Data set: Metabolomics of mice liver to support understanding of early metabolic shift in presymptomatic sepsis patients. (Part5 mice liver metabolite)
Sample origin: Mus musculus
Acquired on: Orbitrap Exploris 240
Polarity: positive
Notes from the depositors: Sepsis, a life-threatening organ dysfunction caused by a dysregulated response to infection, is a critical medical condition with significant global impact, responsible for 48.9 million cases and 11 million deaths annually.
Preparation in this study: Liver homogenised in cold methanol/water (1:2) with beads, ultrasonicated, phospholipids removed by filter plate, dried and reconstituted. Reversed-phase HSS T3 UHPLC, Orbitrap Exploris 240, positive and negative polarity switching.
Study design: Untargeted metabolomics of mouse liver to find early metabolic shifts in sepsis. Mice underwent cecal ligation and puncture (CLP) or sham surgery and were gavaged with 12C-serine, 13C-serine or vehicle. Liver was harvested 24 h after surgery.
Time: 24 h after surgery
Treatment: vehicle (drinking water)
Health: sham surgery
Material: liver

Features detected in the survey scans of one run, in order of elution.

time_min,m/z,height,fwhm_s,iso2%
8.98,499.314,1.0e5,6,-
8.98,382.301,8.6e4,11,-
8.98,699.265,7.8e4,7,-
9.00,332.331,3.1e5,4,-
9.00,111.044,2.0e5,8,-
9.00,331.002,1.7e5,24,-
9.00,226.141,1.6e5,11,-
9.00,267.925,1.5e5,24,-
9.00,283.175,1.5e5,20,-
9.00,557.348,1.3e5,5,-
9.00,361.327,1.3e5,12,-
9.00,252.997,1.2e5,12,-
9.00,392.287,1.0e5,7,-
9.01,399.235,6.7e5,4,-
9.01,277.237,3.1e5,3,-
9.01,281.173,2.9e5,4,-
9.01,309.204,1.8e5,24,-
9.01,269.211,1.3e5,7,-
9.01,209.190,1.3e5,6,-
9.01,760.576,1.3e5,6,-
9.01,235.169,1.1e5,12,-
9.01,258.279,1.1e5,3,-
9.01,131.961,8.5e4,3,-
9.02,359.243,3.6e5,4,-
9.02,394.280,1.4e5,3,-
9.03,253.216,1.6e5,6,-
9.04,285.242,8.4e5,5,-
9.04,293.209,2.0e5,4,-
9.04,84.081,1.3e5,23,-
9.04,277.180,8.7e4,6,-
9.05,275.222,7.0e5,5,-
9.05,292.285,6.3e5,4,-
9.05,183.174,2.3e5,5,-
9.05,186.149,1.4e5,15,-
9.05,278.888,1.3e5,23,-
9.05,100.112,1.3e5,18,-
9.06,275.258,7.6e5,3,-
9.06,355.215,3.4e5,4,-
9.06,410.292,1.3e5,3,-
9.07,397.237,6.1e5,5,-
9.07,415.248,3.3e5,5,-
9.07,375.255,3.1e5,5,-
9.07,316.321,2.5e5,3,-
9.07,131.070,2.0e5,4,-
9.07,123.080,1.4e5,23,-
9.08,719.491,7.8e5,3,-
9.08,392.281,6.0e5,5,-
9.08,357.245,4.1e5,5,-
9.08,727.478,3.0e5,3,-
9.08,406.297,2.8e5,5,-
9.08,411.253,2.4e5,5,-
9.08,783.574,2.1e5,5,-
9.08,396.240,2.0e5,4,-
9.08,710.284,1.9e5,5,-
9.09,749.347,1.8e5,7,-
9.09,659.983,1.8e5,18,-
9.09,678.338,1.7e5,30,-
9.09,83.060,1.6e5,23,-
9.09,543.340,1.1e5,11,-
9.09,393.297,1.0e5,3,-
9.10,321.167,6.2e5,4,-
9.10,710.534,3.2e5,5,-
9.10,835.687,1.4e5,11,-
9.10,130.086,1.2e5,20,-
9.10,189.978,1.0e5,7,-
9.12,297.083,2.5e5,5,-
9.12,592.129,2.1e5,3,-
9.12,565.567,1.1e5,14,-
9.13,747.718,2.8e5,15,-
9.14,421.323,3.7e5,3,-
9.14,363.320,3.3e5,3,-
9.14,784.090,1.6e5,3,-
9.14,163.112,1.5e5,9,-
9.15,660.489,1.4e5,6,-
9.15,269.210,1.2e5,8,-
9.16,503.822,1.5e5,7,-
9.16,742.719,1.3e5,4,-
9.16,131.961,9.4e4,4,-
9.17,247.227,7.9e5,6,-
9.17,423.241,5.7e5,4,-
9.17,467.205,2.7e5,3,-
9.17,445.224,2.3e5,3,-
9.17,886.541,2.2e5,16,-
9.17,85.101,1.6e5,12,-
9.17,709.634,1.4e5,3,-
9.17,217.106,1.4e5,8,-
9.17,227.128,1.1e5,7,-
9.18,319.284,9.2e5,4,-
9.18,459.179,8.5e5,4,-
9.18,682.290,5.6e5,9,-
9.18,886.292,4.2e5,9,-
9.18,834.510,3.8e5,7,-
9.18,834.627,2.4e5,14,-
9.18,711.832,1.7e5,5,-
9.18,572.437,1.4e5,6,-
9.18,350.327,1.4e5,3,-
9.18,616.463,1.4e5,5,-
9.18,115.039,1.2e5,3,-
9.18,217.068,1.0e5,7,-
9.19,326.378,3.6e5,4,-
9.19,789.203,3.2e5,5,-
9.19,528.411,2.0e5,6,-
9.19,387.274,1.8e5,7,-
9.20,308.280,5.6e5,7,-
9.20,335.279,5.4e5,9,-
9.20,427.267,5.3e5,5,-
9.20,396.332,3.5e5,9,-
9.20,835.508,3.5e5,7,-
9.20,698.263,2.8e5,10,-
9.20,440.358,2.7e5,7,-
9.20,792.141,2.6e5,5,-
9.20,484.385,2.3e5,6,-
9.20,422.311,2.2e5,4,-
9.20,213.185,1.8e5,6,-
9.20,173.078,1.6e5,22,-
9.21,709.284,7.1e5,9,-
9.21,709.234,5.6e5,7,-
9.21,352.306,5.1e5,8,-
9.21,945.311,3.6e5,5,-
9.21,789.259,3.2e5,7,-
9.21,789.090,2.9e5,9,-
9.21,709.586,2.5e5,9,-
9.21,789.367,1.9e5,5,-
9.21,945.578,1.9e5,5,-
9.21,749.296,1.9e5,5,-
9.21,239.163,1.2e5,5,-
9.21,361.327,1.2e5,6,-
9.23,746.720,6.7e5,6,-
9.23,834.275,5.8e5,10,-
9.23,709.185,5.4e5,11,-
9.23,788.205,4.8e5,10,-
9.23,746.933,2.9e5,9,-
9.23,237.221,1.4e5,5,-
9.24,746.615,9.5e5,5,-
9.24,746.457,7.8e5,10,-
9.24,834.215,6.6e5,5,-
9.24,834.156,6.5e5,8,-
9.24,746.878,4.5e5,5,-
9.24,787.760,4.1e5,11,-
9.24,886.354,3.7e5,10,-
9.24,712.079,3.1e5,8,-
9.24,789.316,3.1e5,5,-
9.24,675.651,2.5e5,10,-
9.24,886.605,2.4e5,7,-
9.24,790.979,1.6e5,9,-
9.24,783.922,1.5e5,5,-
9.25,709.385,7.9e5,4,-
9.25,709.483,6.3e5,5,-
9.25,787.815,6.3e5,10,-
9.25,834.098,5.1e5,7,-
9.25,749.451,4.2e5,7,-
9.25,945.440,4.1e5,5,-
9.25,789.149,3.9e5,7,-
9.25,886.164,3.7e5,6,-
9.25,746.827,3.7e5,7,-
9.25,790.922,3.5e5,8,-
9.25,709.535,3.4e5,9,-
9.25,747.561,2.9e5,5,-
9.25,945.510,2.2e5,9,-
9.25,749.138,2.0e5,5,-
9.26,746.404,8.9e5,3,-
9.26,709.334,7.7e5,5,-
9.26,788.037,7.4e5,10,-
9.26,834.451,6.2e5,7,-
9.26,318.244,5.3e5,3,-
9.26,834.392,4.7e5,11,-
9.26,95.085,4.4e5,4,-
9.26,301.218,4.0e5,3,-
9.26,109.101,4.0e5,5,-
9.26,834.569,3.7e5,7,-
9.26,945.242,3.7e5,4,-
9.26,415.210,3.6e5,6,-
9.26,201.185,3.6e5,3,-
9.26,306.264,3.1e5,4,-
9.26,372.347,3.1e5,3,-
9.26,81.070,2.9e5,5,-
9.26,788.315,2.4e5,10,-
9.26,787.705,1.9e5,4,-
9.26,279.231,1.4e5,8,-
9.26,115.039,1.3e5,9,-
9.27,746.667,9.2e5,6,-
9.27,363.311,8.6e5,4,-
9.27,746.352,5.3e5,9,-
9.27,310.238,4.9e5,3,-
9.27,834.038,4.8e5,5,-
9.27,886.478,4.7e5,5,-
9.27,579.404,4.5e5,3,-
9.27,323.200,4.4e5,5,-
9.27,788.260,4.4e5,11,-
9.27,709.436,4.3e5,9,-
9.27,709.135,4.3e5,9,-
9.27,503.205,4.0e5,4,-
9.27,886.417,3.5e5,8,-
9.27,385.293,3.3e5,3,-
9.27,789.199,3.0e5,4,-
9.27,709.084,2.7e5,9,-
9.27,835.625,2.7e5,5,-
9.27,886.100,1.9e5,9,-
9.27,830.040,1.9e5,4,-
9.28,834.332,7.3e5,5,-
